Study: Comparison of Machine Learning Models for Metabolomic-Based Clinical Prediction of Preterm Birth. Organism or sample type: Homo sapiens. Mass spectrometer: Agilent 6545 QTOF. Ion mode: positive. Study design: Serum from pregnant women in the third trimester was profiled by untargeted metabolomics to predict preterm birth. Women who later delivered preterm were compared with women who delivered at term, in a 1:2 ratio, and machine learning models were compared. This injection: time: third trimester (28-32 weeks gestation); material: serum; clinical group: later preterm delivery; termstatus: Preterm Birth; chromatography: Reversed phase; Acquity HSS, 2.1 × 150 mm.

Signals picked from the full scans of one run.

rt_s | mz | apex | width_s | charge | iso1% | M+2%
216 | 298.125 | 7.2e2 | 4 | - | - | -
216 | 347.136 | 6.1e2 | 3 | - | - | -
217 | 545.292 | 2.4e3 | 5 | 1 | 32 | -
217 | 418.225 | 1.7e3 | 12 | 1 | 27 | -
217 | 200.128 | 1.6e3 | 3 | - | - | -
217 | 275.136 | 8.9e2 | 11 | - | - | -
217 | 319.162 | 2.6e3 | 10 | - | - | -
217 | 345.150 | 8.8e2 | 6 | - | - | -
217 | 109.041 | 5.4e2 | 8 | - | - | -
217 | 180.063 | 4.8e2 | 4 | - | - | -
217 | 154.084 | 1.3e3 | 3 | - | - | -
217 | 132.102 | 1.0e3 | 5 | - | - | -
217 | 211.057 | 5.3e2 | 3 | - | - | -
218 | 182.080 | 2.4e3 | 4 | - | - | -
218 | 478.250 | 1.9e3 | 5 | 1 | 25 | -
218 | 239.088 | 1.5e3 | 7 | - | - | -
218 | 303.140 | 1.3e3 | 4 | - | - | -
218 | 168.100 | 1.3e3 | 4 | - | - | -
218 | 263.080 | 9.0e2 | 5 | - | - | -
218 | 221.077 | 3.0e3 | 7 | 1 | 12 | -
218 | 208.094 | 1.3e3 | 3 | - | - | -
218 | 259.078 | 8.8e2 | 4 | - | - | -
218 | 158.117 | 7.1e2 | 3 | - | - | -
218 | 194.079 | 6.7e2 | 7 | - | - | -
218 | 515.282 | 6.7e2 | 3 | - | - | -
218 | 216.123 | 6.3e2 | 3 | - | - | -
218 | 180.099 | 7.6e2 | 3 | - | - | -
218 | 653.361 | 4.8e2 | 2 | - | - | -
219 | 189.123 | 1.4e3 | 3 | - | - | -
219 | 437.223 | 5.6e2 | 2 | - | - | -
219 | 556.308 | 5.5e2 | 4 | - | - | -
220 | 171.099 | 1.4e3 | 3 | - | - | -
220 | 413.214 | 1.2e3 | 6 | - | - | -
221 | 198.083 | 2.5e3 | 3 | 2 | 21 | -
221 | 96.080 | 7.1e2 | 3 | - | - | -
221 | 97.537 | 4.8e2 | 4 | - | - | -
221 | 198.044 | 3.4e3 | 3 | - | - | -
221 | 117.549 | 2.1e3 | 3 | - | - | -
221 | 76.523 | 7.3e2 | 4 | - | - | -
221 | 133.065 | 6.4e2 | 2 | - | - | -
221 | 125.536 | 6.0e2 | 2 | - | - | -
221 | 357.210 | 5.4e2 | 3 | - | - | -
221 | 234.109 | 1.3e3 | 4 | - | - | -
221 | 219.083 | 5.9e2 | 3 | - | - | -
222 | 255.170 | 2.8e3 | 3 | 1 | 18 | -
222 | 283.165 | 1.3e3 | 2 | - | - | -
222 | 256.153 | 1.1e3 | 3 | - | - | -
222 | 184.097 | 1.0e3 | 3 | - | - | -
222 | 197.128 | 5.0e2 | 3 | - | - | -
222 | 531.313 | 4.7e2 | 2 | - | - | -
222 | 253.104 | 1.5e3 | 5 | - | - | -
222 | 158.096 | 9.8e2 | 5 | - | - | -
223 | 344.156 | 8.6e2 | 3 | - | - | -
223 | 287.159 | 5.0e2 | 7 | - | - | -
223 | 238.104 | 1.0e3 | 3 | - | - | -
223 | 177.050 | 1.0e3 | 6 | - | - | -
223 | 137.559 | 7.0e2 | 3 | - | - | -
223 | 161.064 | 5.3e2 | 4 | - | - | -
223 | 115.075 | 4.9e2 | 3 | - | - | -
224 | 213.110 | 2.8e3 | 5 | - | - | -
224 | 259.114 | 2.3e3 | 3 | 1 | 13 | -
224 | 217.098 | 2.1e3 | 3 | 1 | 13 | -
224 | 283.171 | 8.2e2 | 2 | - | - | -
224 | 167.077 | 5.4e2 | 3 | - | - | -
224 | 114.055 | 1.1e3 | 4 | - | - | -
224 | 131.551 | 7.5e2 | 3 | - | - | -
224 | 127.040 | 7.1e2 | 4 | - | - | -
224 | 90.976 | 5.1e2 | 16 | - | - | -
224 | 230.106 | 3.2e3 | 2 | 2 | 28 | -
224 | 160.064 | 3.0e3 | 2 | 2 | 17 | -
224 | 207.062 | 2.3e3 | 6 | - | - | -
224 | 130.030 | 1.8e3 | 4 | - | - | -
224 | 206.088 | 1.5e3 | 3 | - | - | -
224 | 242.033 | 1.4e3 | 3 | - | - | -
224 | 136.046 | 1.4e3 | 4 | - | - | -
224 | 99.080 | 1.1e3 | 3 | - | - | -
224 | 107.967 | 8.3e2 | 7 | - | - | -
224 | 151.060 | 8.0e2 | 3 | - | - | -
224 | 142.555 | 7.5e2 | 3 | - | - | -
224 | 122.546 | 6.7e2 | 8 | - | - | -
224 | 90.022 | 5.8e2 | 4 | - | - | -
224 | 300.147 | 5.5e2 | 2 | - | - | -
224 | 317.089 | 5.3e2 | 3 | - | - | -
225 | 110.536 | 2.0e3 | 4 | - | - | -
225 | 102.032 | 1.6e3 | 4 | - | - | -
225 | 249.070 | 1.0e3 | 5 | - | - | -
225 | 240.120 | 9.8e2 | 5 | - | - | -
225 | 109.517 | 7.6e2 | 4 | - | - | -
225 | 365.125 | 6.4e2 | 2 | - | - | -
225 | 335.156 | 6.3e2 | 4 | - | - | -
225 | 192.072 | 5.6e2 | 3 | - | - | -
225 | 281.173 | 5.1e2 | 2 | - | - | -
225 | 105.070 | 4.8e2 | 5 | - | - | -
225 | 169.086 | 9.5e2 | 5 | - | - | -
225 | 187.096 | 7.2e2 | 8 | - | - | -
225 | 243.053 | 5.1e2 | 3 | - | - | -
225 | 151.078 | 5.0e2 | 3 | - | - | -
225 | 205.102 | 4.9e2 | 3 | - | - | -
225 | 200.089 | 8.4e2 | 4 | - | - | -
225 | 653.360 | 6.0e2 | 6 | - | - | -
226 | 193.094 | 1.3e3 | 3 | - | - | -
226 | 352.221 | 4.7e2 | 4 | - | - | -
226 | 451.276 | 5.6e2 | 3 | - | - | -
226 | 252.133 | 1.2e3 | 3 | - | - | -
227 | 159.112 | 2.9e3 | 3 | - | - | -
227 | 246.169 | 2.1e3 | 3 | - | - | -
227 | 330.177 | 1.6e3 | 3 | 1 | 24 | -
227 | 487.287 | 1.1e3 | 3 | - | - | -
227 | 319.134 | 1.6e3 | 4 | - | - | -
227 | 129.102 | 1.0e3 | 4 | - | - | -
227 | 140.107 | 1.1e3 | 3 | - | - | -
227 | 359.166 | 7.2e2 | 5 | - | - | -
227 | 239.138 | 6.4e2 | 7 | - | - | -
228 | 155.106 | 1.6e3 | 3 | - | - | -
228 | 283.165 | 9.9e2 | 4 | - | - | -
228 | 171.064 | 4.9e2 | 5 | - | - | -
229 | 239.088 | 1.7e3 | 7 | - | - | -
229 | 388.183 | 5.9e2 | 5 | - | - | -
229 | 556.308 | 5.5e2 | 12 | - | - | -
229 | 144.102 | 1.6e3 | 3 | - | - | -
229 | 125.107 | 1.2e3 | 4 | - | - | -
229 | 133.538 | 5.4e2 | 9 | - | - | -
229 | 193.084 | 2.9e3 | 6 | - | - | -
229 | 171.112 | 2.7e3 | 4 | - | - | -
229 | 344.156 | 5.0e2 | 3 | - | - | -
229 | 271.114 | 2.7e3 | 4 | - | - | -
229 | 178.083 | 2.0e3 | 3 | - | - | -
229 | 101.950 | 1.3e3 | 148 | - | - | -
229 | 165.091 | 1.3e3 | 3 | - | - | -
229 | 315.147 | 8.7e2 | 4 | 3 | 43 | -
229 | 464.234 | 7.2e2 | 4 | - | - | -
229 | 432.209 | 5.8e2 | 3 | - | - | -
230 | 545.292 | 2.8e3 | 8 | 1 | 25 | -
230 | 197.127 | 5.6e2 | 3 | - | - | -
230 | 167.068 | 5.3e2 | 3 | - | - | -
230 | 617.313 | 5.0e2 | 10 | - | - | -
230 | 102.091 | 1.6e3 | 3 | - | - | -
230 | 139.075 | 7.5e2 | 5 | - | - | -
230 | 243.083 | 1.6e3 | 6 | - | - | -
230 | 505.300 | 1.2e3 | 12 | - | - | -
230 | 248.127 | 5.1e2 | 3 | - | - | -
231 | 245.134 | 1.2e3 | 3 | - | - | -
231 | 111.080 | 1.1e3 | 5 | - | - | -
231 | 361.171 | 5.2e2 | 3 | - | - | -
231 | 97.065 | 7.9e2 | 6 | - | - | -
231 | 153.090 | 5.4e2 | 7 | - | - | -
231 | 188.070 | 1.8e3 | 4 | 1 | 17 | -
231 | 160.169 | 7.2e2 | 4 | - | - | -
231 | 291.131 | 7.0e2 | 4 | - | - | -
232 | 294.132 | 2.7e3 | 4 | - | - | -
232 | 483.256 | 1.7e3 | 15 | 1 | 27 | -
232 | 270.130 | 1.3e3 | 3 | - | - | -
232 | 307.127 | 1.1e3 | 8 | - | - | -
232 | 225.073 | 2.8e3 | 13 | - | - | -
232 | 185.115 | 1.9e3 | 3 | - | - | -
232 | 215.088 | 1.6e3 | 4 | - | - | -
232 | 524.282 | 5.4e2 | 3 | - | - | -
233 | 285.129 | 1.5e3 | 7 | - | - | -
233 | 370.105 | 5.1e2 | 3 | - | - | -
233 | 375.056 | 5.4e2 | 2 | - | - | -
233 | 257.135 | 6.6e2 | 5 | - | - | -
233 | 123.092 | 4.8e2 | 3 | - | - | -
234 | 195.063 | 8.2e2 | 8 | - | - | -
234 | 134.546 | 7.9e2 | 7 | - | - | -
234 | 138.091 | 1.8e3 | 3 | - | - | -
234 | 196.095 | 1.7e3 | 4 | - | - | -
234 | 122.054 | 7.7e2 | 6 | - | - | -
234 | 215.028 | 7.3e2 | 4 | - | - | -
234 | 250.083 | 6.2e2 | 5 | - | - | -
234 | 125.523 | 5.0e2 | 4 | - | - | -
234 | 171.065 | 1.9e3 | 4 | - | - | -
234 | 153.052 | 6.4e2 | 5 | - | - | -
234 | 256.023 | 5.3e2 | 3 | - | - | -
234 | 273.064 | 5.1e2 | 6 | - | - | -
234 | 310.127 | 5.0e2 | 4 | - | - | -
235 | 233.126 | 3.2e3 | 3 | - | - | -
235 | 191.044 | 8.5e2 | 3 | - | - | -
235 | 104.536 | 6.6e2 | 3 | - | - | -
235 | 194.080 | 5.7e2 | 10 | - | - | -
235 | 446.225 | 4.8e2 | 19 | - | - | -
235 | 243.119 | 1.9e3 | 10 | - | - | -
235 | 330.177 | 1.7e3 | 3 | - | - | -
235 | 359.166 | 9.6e2 | 7 | - | - | -
235 | 199.057 | 2.2e3 | 3 | - | - | -
235 | 179.127 | 1.3e3 | 3 | - | - | -
235 | 393.245 | 1.1e3 | 3 | - | - | -
236 | 374.203 | 3.4e3 | 3 | 1 | 19 | -
236 | 144.102 | 2.7e3 | 3 | - | - | -
236 | 125.107 | 1.2e3 | 4 | - | - | -
236 | 208.094 | 1.2e3 | 3 | - | - | -
236 | 142.976 | 9.0e2 | 125 | - | - | -
236 | 88.039 | 8.6e2 | 3 | - | - | -
236 | 246.169 | 2.7e3 | 3 | 1 | 14 | -
236 | 295.132 | 1.1e3 | 3 | - | - | -
236 | 147.041 | 2.4e3 | 3 | - | - | -
236 | 225.159 | 1.8e3 | 4 | - | - | -
236 | 289.124 | 1.8e3 | 4 | - | - | -
236 | 445.229 | 8.1e2 | 5 | - | - | -
236 | 521.294 | 7.9e2 | 6 | - | - | -
236 | 125.541 | 6.0e2 | 7 | - | - | -
236 | 158.095 | 5.1e2 | 8 | - | - | -
237 | 191.030 | 8.3e2 | 4 | - | - | -
237 | 148.562 | 5.2e2 | 3 | - | - | -
237 | 172.097 | 4.8e2 | 3 | - | - | -
237 | 123.080 | 2.5e3 | 4 | - | - | -
237 | 265.153 | 1.4e3 | 3 | - | - | -
237 | 344.226 | 9.0e2 | 3 | - | - | -
237 | 339.188 | 5.1e2 | 4 | - | - | -
237 | 247.078 | 1.6e3 | 3 | - | - | -
237 | 194.117 | 1.0e3 | 5 | - | - | -
237 | 303.131 | 1.0e3 | 4 | - | - | -
237 | 255.170 | 8.9e2 | 3 | - | - | -
237 | 256.118 | 6.1e2 | 9 | - | - | -
237 | 241.068 | 5.6e2 | 9 | - | - | -
238 | 176.068 | 1.7e3 | 3 | - | - | -
238 | 101.020 | 1.7e3 | 4 | - | - | -
238 | 206.012 | 1.1e3 | 3 | - | - | -
238 | 320.124 | 9.7e2 | 4 | - | - | -
238 | 192.063 | 3.2e3 | 3 | - | - | -
238 | 105.033 | 1.1e3 | 4 | - | - | -
238 | 121.534 | 5.2e2 | 4 | - | - | -
238 | 170.081 | 9.8e2 | 3 | - | - | -
238 | 124.076 | 8.7e2 | 4 | - | - | -
238 | 80.507 | 7.3e2 | 3 | - | - | -
238 | 499.251 | 6.5e2 | 4 | - | - | -
238 | 343.030 | 5.5e2 | 3 | - | - | -
239 | 163.039 | 7.2e2 | 2 | - | - | -
239 | 515.282 | 3.5e3 | 7 | - | - | -
239 | 211.057 | 9.6e2 | 5 | - | - | -
239 | 218.138 | 5.9e2 | 8 | - | - | -
239 | 207.066 | 5.6e2 | 2 | - | - | -
239 | 404.214 | 2.1e3 | 9 | - | - | -
239 | 478.250 | 8.4e2 | 8 | - | - | -
239 | 203.028 | 7.7e2 | 4 | - | - | -
240 | 183.063 | 2.6e3 | 3 | - | - | -
240 | 543.277 | 9.2e2 | 7 | - | - | -
240 | 529.296 | 7.3e2 | 14 | - | - | -
240 | 388.219 | 2.0e3 | 3 | 1 | 23 | -
240 | 654.345 | 1.0e3 | 5 | - | - | -
240 | 501.266 | 7.5e2 | 5 | - | - | -
240 | 167.031 | 6.4e2 | 3 | - | - | -
240 | 360.189 | 5.0e2 | 11 | - | - | -
240 | 189.013 | 3.1e3 | 3 | - | - | -
240 | 589.318 | 1.9e3 | 6 | 1 | 27 | -
240 | 559.308 | 1.8e3 | 6 | - | - | -
240 | 158.047 | 1.6e3 | 4 | - | - | -
240 | 386.203 | 1.4e3 | 12 | - | - | -
240 | 137.534 | 1.2e3 | 3 | - | - | -
240 | 764.429 | 1.1e3 | 4 | - | - | -
240 | 335.156 | 6.2e2 | 3 | - | - | -
240 | 405.216 | 4.9e2 | 9 | - | - | -
241 | 151.073 | 1.2e3 | 3 | - | - | -
241 | 283.114 | 9.8e2 | 18 | - | - | -
241 | 516.285 | 9.3e2 | 7 | - | - | -
241 | 728.381 | 8.8e2 | 5 | 1 | 47 | -
241 | 112.515 | 7.7e2 | 3 | - | - | -
241 | 427.230 | 5.5e2 | 4 | - | - | -
241 | 557.292 | 5.3e2 | 15 | - | - | -
241 | 127.039 | 5.1e2 | 4 | - | - | -
241 | 179.067 | 3.3e3 | 4 | 1 | 12 | -
241 | 363.161 | 1.0e3 | 4 | - | - | -
241 | 305.147 | 9.0e2 | 4 | - | - | -
241 | 290.158 | 6.7e2 | 5 | - | - | -
241 | 265.104 | 6.1e2 | 9 | - | - | -
241 | 204.159 | 5.0e2 | 6 | - | - | -
242 | 253.104 | 2.7e3 | 4 | 1 | 13 | -
242 | 700.386 | 2.1e3 | 11 | 1 | 32 | -
242 | 287.145 | 7.4e2 | 3 | - | - | -
242 | 198.110 | 7.2e2 | 8 | - | - | -
242 | 158.117 | 5.4e2 | 9 | - | - | -
242 | 594.324 | 1.5e3 | 13 | 1 | 33 | -
242 | 255.120 | 2.3e3 | 10 | - | - | -
242 | 181.102 | 5.6e2 | 8 | - | - | -
243 | 275.144 | 2.9e3 | 3 | - | - | -
243 | 667.376 | 9.3e2 | 7 | - | - | -
243 | 196.058 | 9.1e2 | 3 | - | - | -
243 | 259.114 | 2.6e3 | 7 | - | - | -
243 | 251.088 | 9.9e2 | 4 | - | - | -
243 | 174.113 | 5.9e2 | 5 | - | - | -
243 | 189.050 | 1.6e3 | 3 | - | - | -
243 | 616.368 | 8.2e2 | 12 | - | - | -
243 | 183.033 | 5.1e2 | 4 | - | - | -
244 | 213.073 | 2.2e3 | 3 | - | - | -
244 | 97.065 | 7.8e2 | 8 | - | - | -
244 | 463.289 | 5.4e2 | 9 | - | - | -
244 | 190.084 | 4.7e2 | 3 | - | - | -
244 | 524.282 | 1.2e3 | 8 | 1 | 44 | -
245 | 95.086 | 8.4e2 | 12 | - | - | -
245 | 289.151 | 7.8e2 | 22 | - | - | -
245 | 155.106 | 6.4e2 | 10 | - | - | -
245 | 293.185 | 6.2e2 | 3 | - | - | -
245 | 100.075 | 1.1e3 | 9 | - | - | -
245 | 165.048 | 7.4e2 | 4 | - | - | -
245 | 192.099 | 5.8e2 | 16 | - | - | -
245 | 308.688 | 5.5e2 | 13 | - | - | -
245 | 211.057 | 2.3e3 | 3 | - | - | -
245 | 414.198 | 5.5e2 | 5 | - | - | -
245 | 367.240 | 5.0e2 | 3 | - | - | -
246 | 115.040 | 8.2e2 | 5 | - | - | -
246 | 275.079 | 9.1e2 | 5 | - | - | -
246 | 361.182 | 9.0e2 | 3 | - | - | -
246 | 172.103 | 8.7e2 | 5 | - | - | -
246 | 339.188 | 6.7e2 | 5 | - | - | -
246 | 377.141 | 4.8e2 | 3 | - | - | -
246 | 185.078 | 2.1e3 | 9 | - | - | -
246 | 219.098 | 6.1e2 | 3 | - | - | -
246 | 297.129 | 5.6e2 | 12 | - | - | -
246 | 632.363 | 5.5e2 | 5 | - | - | -
247 | 147.030 | 9.1e2 | 55 | - | - | -
247 | 167.031 | 5.9e2 | 4 | - | - | -
247 | 289.124 | 2.9e3 | 3 | 1 | 13 | -
247 | 317.206 | 2.8e3 | 3 | 1 | 14 | -
247 | 640.359 | 1.3e3 | 14 | 1 | 29 | -
247 | 441.245 | 1.3e3 | 5 | - | - | -
247 | 227.125 | 1.1e3 | 4 | - | - | -
247 | 255.083 | 1.1e3 | 6 | - | - | -
247 | 127.039 | 7.9e2 | 4 | - | - | -
247 | 113.023 | 7.5e2 | 3 | - | - | -
247 | 138.054 | 6.3e2 | 3 | - | - | -
247 | 160.037 | 5.4e2 | 3 | - | - | -
248 | 612.334 | 6.4e2 | 15 | - | - | -
248 | 121.101 | 5.6e2 | 4 | - | - | -
248 | 472.240 | 4.9e2 | 7 | - | - | -
248 | 335.658 | 4.9e2 | 4 | - | - | -
248 | 286.106 | 4.7e2 | 4 | - | - | -
248 | 127.056 | 1.2e3 | 3 | - | - | -
248 | 260.165 | 7.1e2 | 3 | - | - | -
248 | 243.138 | 6.2e2 | 3 | - | - | -
248 | 177.050 | 6.1e2 | 4 | - | - | -
248 | 161.560 | 8.8e2 | 3 | - | - | -
248 | 243.083 | 6.2e2 | 4 | - | - | -
248 | 398.203 | 4.9e2 | 21 | - | - | -
249 | 186.068 | 8.6e2 | 3 | - | - | -
249 | 203.138 | 8.3e2 | 3 | - | - | -
249 | 307.161 | 7.8e2 | 6 | - | - | -
249 | 202.083 | 1.0e3 | 3 | - | - | -
249 | 153.090 | 5.3e2 | 11 | - | - | -
249 | 201.110 | 9.2e2 | 3 | - | - | -
249 | 95.049 | 6.4e2 | 4 | - | - | -
249 | 263.138 | 4.9e2 | 8 | - | - | -
250 | 163.073 | 3.4e3 | 3 | - | - | -
250 | 123.091 | 6.0e2 | 4 | - | - | -
250 | 189.050 | 1.8e3 | 3 | - | - | -
250 | 183.033 | 8.3e2 | 4 | - | - | -
250 | 103.528 | 5.6e2 | 4 | - | - | -
250 | 177.100 | 5.3e2 | 3 | - | - | -
250 | 753.448 | 8.4e2 | 2 | - | - | -
251 | 221.128 | 1.6e3 | 3 | - | - | -
251 | 257.099 | 1.4e3 | 4 | - | - | -
251 | 127.074 | 1.2e3 | 12 | - | - | -
251 | 205.084 | 9.3e2 | 4 | - | - | -
251 | 253.153 | 8.6e2 | 4 | - | - | -
251 | 112.533 | 7.6e2 | 4 | - | - | -
251 | 446.225 | 6.7e2 | 6 | - | - | -
251 | 305.147 | 5.8e2 | 3 | - | - | -
251 | 99.080 | 5.7e2 | 4 | - | - | -
251 | 202.596 | 5.2e2 | 3 | - | - | -
251 | 839.449 | 5.8e2 | 13 | - | - | -
251 | 152.036 | 5.6e2 | 4 | - | - | -
251 | 223.059 | 4.7e2 | 3 | - | - | -
251 | 509.271 | 7.7e2 | 18 | - | - | -
251 | 812.458 | 7.1e2 | 14 | - | - | -
252 | 160.133 | 2.9e3 | 3 | 1 | 14 | -
252 | 626.350 | 2.2e3 | 18 | 1 | 35 | -
252 | 263.052 | 2.0e3 | 3 | - | - | -
252 | 165.052 | 1.6e3 | 3 | - | - | -
252 | 224.029 | 1.2e3 | 4 | - | - | -
252 | 125.059 | 8.1e2 | 5 | - | - | -
252 | 778.445 | 6.3e2 | 9 | - | - | -
252 | 149.023 | 5.4e2 | 3 | - | - | -
252 | 180.065 | 3.1e3 | 3 | 1 | 13 | -
252 | 333.146 | 2.7e3 | 4 | 1 | 21 | -
252 | 202.047 | 1.9e3 | 3 | - | - | -
252 | 114.128 | 1.2e3 | 3 | - | - | -
252 | 364.221 | 8.8e2 | 15 | - | - | -
252 | 155.012 | 7.4e2 | 3 | - | - | -
252 | 77.038 | 5.4e2 | 2 | - | - | -
252 | 372.497 | 5.3e2 | 3 | 3 | 56 | -
252 | 345.177 | 4.8e2 | 4 | - | - | -
252 | 291.167 | 1.1e3 | 6 | - | - | -
252 | 550.259 | 6.9e2 | 3 | - | - | -
252 | 227.149 | 4.7e2 | 3 | - | - | -
253 | 197.115 | 2.8e3 | 5 | 1 | 13 | -
253 | 294.085 | 8.9e2 | 6 | - | - | -
253 | 191.029 | 7.8e2 | 3 | - | - | -
253 | 218.063 | 5.5e2 | 3 | - | - | -
253 | 193.143 | 1.7e3 | 6 | - | - | -
253 | 278.098 | 8.6e2 | 6 | - | - | -
253 | 407.187 | 8.4e2 | 3 | - | - | -
253 | 136.562 | 5.0e2 | 6 | - | - | -
254 | 148.562 | 1.0e3 | 3 | - | - | -
254 | 301.095 | 7.6e2 | 3 | - | - | -
254 | 123.080 | 1.9e3 | 5 | - | - | -
254 | 116.550 | 5.1e2 | 7 | - | - | -
254 | 345.082 | 4.7e2 | 6 | - | - | -
254 | 235.094 | 2.1e3 | 5 | - | - | -
254 | 622.763 | 7.0e2 | 4 | 2 | 69 | -
254 | 610.319 | 6.6e2 | 7 | - | - | -
254 | 513.302 | 5.6e2 | 4 | - | - | -
255 | 415.511 | 2.5e3 | 3 | 3 | 59 | -
